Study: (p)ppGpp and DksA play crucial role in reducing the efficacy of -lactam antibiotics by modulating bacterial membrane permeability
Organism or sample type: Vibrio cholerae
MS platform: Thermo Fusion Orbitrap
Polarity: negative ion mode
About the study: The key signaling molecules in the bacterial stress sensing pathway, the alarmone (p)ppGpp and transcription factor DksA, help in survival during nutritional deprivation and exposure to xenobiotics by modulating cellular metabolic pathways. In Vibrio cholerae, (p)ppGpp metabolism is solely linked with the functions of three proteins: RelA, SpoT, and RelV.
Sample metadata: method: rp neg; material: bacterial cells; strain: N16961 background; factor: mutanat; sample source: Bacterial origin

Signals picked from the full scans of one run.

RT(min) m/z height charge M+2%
8.20 291.986 8.1e3 - -
8.20 554.891 7.6e3 - -
8.20 243.124 6.9e3 - -
8.20 595.860 6.4e3 - -
8.20 178.994 5.8e3 - -
8.20 364.878 4.8e3 - -
8.20 456.862 4.7e3 - -
8.23 257.006 1.0e4 - -
8.23 260.005 8.1e3 - -
8.23 521.855 6.6e3 - -
8.23 193.051 5.5e3 - -
8.26 207.005 1.5e4 - -
8.26 302.991 9.0e3 - -
8.26 154.933 6.9e3 - -
8.26 530.867 6.5e3 - -
8.26 336.013 4.6e3 - -
8.29 196.984 1.0e4 - -
8.29 393.894 1.0e4 - -
8.29 408.887 9.7e3 - -
8.29 385.880 9.4e3 - -
8.29 249.905 7.5e3 - -
8.29 305.007 7.0e3 - -
8.29 548.874 6.6e3 - -
8.29 644.851 6.0e3 - -
8.29 443.016 5.9e3 - -
8.32 599.871 8.4e3 - -
8.32 363.029 8.2e3 - -
8.32 345.018 7.7e3 - -
8.35 309.997 2.7e4 - -
8.35 282.978 9.4e3 - -
8.35 269.006 9.2e3 - -
8.35 178.949 8.5e3 - -
8.35 440.889 8.3e3 - -
8.35 462.879 7.7e3 - -
8.38 277.067 2.9e4 - -
8.38 204.989 2.2e4 - -
8.38 261.017 1.3e4 - -
8.38 422.991 8.5e3 - -
8.38 432.865 6.5e3 - -
8.41 145.087 3.4e4 - -
8.41 304.987 3.4e4 - -
8.41 293.007 3.1e4 - -
8.41 208.984 2.3e4 - -
8.41 319.039 2.0e4 - -
8.41 243.124 1.7e4 - -
8.41 236.979 1.5e4 - -
8.41 219.005 8.7e3 - -
8.41 235.020 5.7e3 - -
8.44 224.996 3.4e4 - -
8.44 175.959 1.3e4 - -
8.44 354.003 1.2e4 - -
8.44 277.008 9.2e3 - -
8.44 262.996 7.6e3 - -
8.44 395.035 6.7e3 - -
8.44 346.997 6.6e3 - -
8.47 268.985 3.4e4 - -
8.47 250.995 2.8e4 - -
8.47 333.018 2.2e4 - -
8.47 321.018 1.6e4 - -
8.47 253.011 1.5e4 - -
8.47 413.026 1.2e4 - -
8.47 325.988 1.0e4 - -
8.47 340.900 9.9e3 - -
8.47 437.007 8.3e3 - -
8.47 329.007 7.8e3 - -
8.47 267.026 6.9e3 - -
8.50 319.003 2.7e4 - -
8.50 327.921 2.3e4 - -
8.50 274.996 2.2e4 - -
8.50 543.213 1.8e4 - -
8.50 186.999 1.7e4 - -
8.50 360.239 1.6e4 - -
8.50 205.009 1.5e4 - -
8.50 289.012 1.3e4 - -
8.50 272.981 1.2e4 - -
8.50 315.028 1.0e4 - -
8.50 331.022 8.5e3 - -
8.50 370.887 6.9e3 - -
8.52 190.994 2.2e4 - -
8.52 255.026 2.0e4 - -
8.52 352.988 1.2e4 - -
8.52 284.981 8.8e3 - -
8.52 393.019 8.6e3 - -
8.52 393.976 8.5e3 - -
8.52 372.902 7.2e3 - -
8.52 576.864 7.0e3 - -
8.52 142.992 7.0e3 - -
8.52 198.923 7.0e3 - -
8.52 364.988 6.9e3 - -
8.52 118.992 5.8e3 - -
8.55 531.884 1.6e4 - -
8.55 232.915 1.6e4 - -
8.55 301.012 1.4e4 - -
8.55 233.004 1.4e4 - -
8.55 367.907 6.7e3 - -
8.58 306.982 3.6e4 - -
8.58 286.976 2.4e4 - -
8.58 307.003 2.4e4 - -
8.58 300.902 1.5e4 - -
8.58 91.014 1.4e4 - -
8.58 199.098 1.0e4 - -
8.58 281.006 9.2e3 - -
8.58 301.048 8.9e3 - -
8.58 225.016 7.0e3 - -
8.58 316.875 6.6e3 - -
8.61 300.991 3.2e4 - -
8.61 236.996 2.0e4 - -
8.61 227.011 1.9e4 - -
8.61 342.008 1.6e4 - -
8.61 195.005 1.3e4 - -
8.61 243.006 1.3e4 - -
8.61 436.877 1.2e4 - -
8.61 313.012 9.7e3 - -
8.61 453.868 8.0e3 - -
8.61 229.010 7.7e3 - -
8.61 384.862 7.4e3 - -
8.64 174.999 2.1e4 - -
8.64 152.035 2.0e4 - -
8.64 218.989 1.7e4 - -
8.64 170.987 1.4e4 - -
8.64 418.916 1.4e4 - -
8.64 371.993 9.7e3 - -
8.64 163.040 9.5e3 - -
8.64 284.925 8.6e3 - -
8.64 521.855 5.8e3 - -
8.67 271.001 2.8e4 - -
8.67 278.991 1.9e4 - -
8.67 454.997 1.0e4 - -
8.67 170.871 8.6e3 - -
8.67 347.034 8.3e3 - -
8.67 207.066 7.8e3 - -
8.70 335.014 3.1e4 - -
8.70 369.036 3.0e4 - -
8.70 260.997 2.7e4 - -
8.70 254.986 1.7e4 - -
8.70 365.025 1.7e4 - -
8.70 263.012 1.5e4 - -
8.70 265.011 1.4e4 - -
8.70 504.865 1.1e4 - -
8.70 545.229 9.9e3 - -
8.70 484.988 7.4e3 - -
8.70 164.836 6.4e3 - -
8.73 242.986 3.2e4 - -
8.73 324.993 2.6e4 - -
8.73 294.999 2.5e4 - -
8.73 257.002 2.1e4 - -
8.73 445.032 1.3e4 - -
8.73 162.999 1.0e4 - -
8.73 288.937 9.0e3 - -
8.76 351.009 3.5e4 - -
8.76 339.009 3.5e4 - -
8.76 327.987 3.4e4 - -
8.76 311.013 2.8e4 - -
8.76 252.991 2.7e4 - -
8.76 327.006 1.8e4 - -
8.76 202.994 1.8e4 - -
8.76 459.884 1.4e4 - -
8.76 311.944 1.4e4 - -
8.76 359.999 1.3e4 - -
8.76 342.003 1.1e4 - -
8.76 251.011 1.1e4 - -
8.79 121.944 3.7e4 - -
8.79 383.015 2.9e4 - -
8.79 269.140 2.8e4 - -
8.79 292.987 2.8e4 - -
8.79 269.002 2.7e4 - -
8.79 218.989 2.0e4 - -
8.79 220.984 1.9e4 - -
8.79 368.890 1.7e4 - -
8.79 430.928 1.4e4 - -
8.79 335.034 1.2e4 - -
8.79 234.984 9.2e3 - -
8.79 257.919 9.0e3 - -
8.82 288.992 3.3e4 - -
8.82 215.922 2.4e4 - -
8.82 255.006 2.0e4 - -
8.82 224.979 1.5e4 - -
8.82 309.014 1.4e4 - -
8.82 235.000 1.4e4 - -
8.82 297.017 1.3e4 - -
8.82 527.872 1.2e4 - -
8.82 379.004 1.1e4 - -
8.82 650.869 9.1e3 - -
8.82 572.852 8.9e3 - -
8.82 212.998 7.8e3 - -
8.82 498.916 7.7e3 - -
8.82 357.019 7.4e3 - -
8.85 354.984 3.4e4 - -
8.85 391.897 2.1e4 - -
8.85 463.896 1.8e4 - -
8.85 351.045 1.7e4 - -
8.85 463.021 1.7e4 - -
8.85 397.031 1.4e4 - -
8.85 269.022 1.3e4 - -
8.85 325.906 1.1e4 - -
8.85 328.904 1.1e4 - -
8.85 200.998 1.1e4 - -
8.85 396.994 9.7e3 - -
8.85 300.969 9.5e3 - -
8.85 451.022 7.8e3 - -
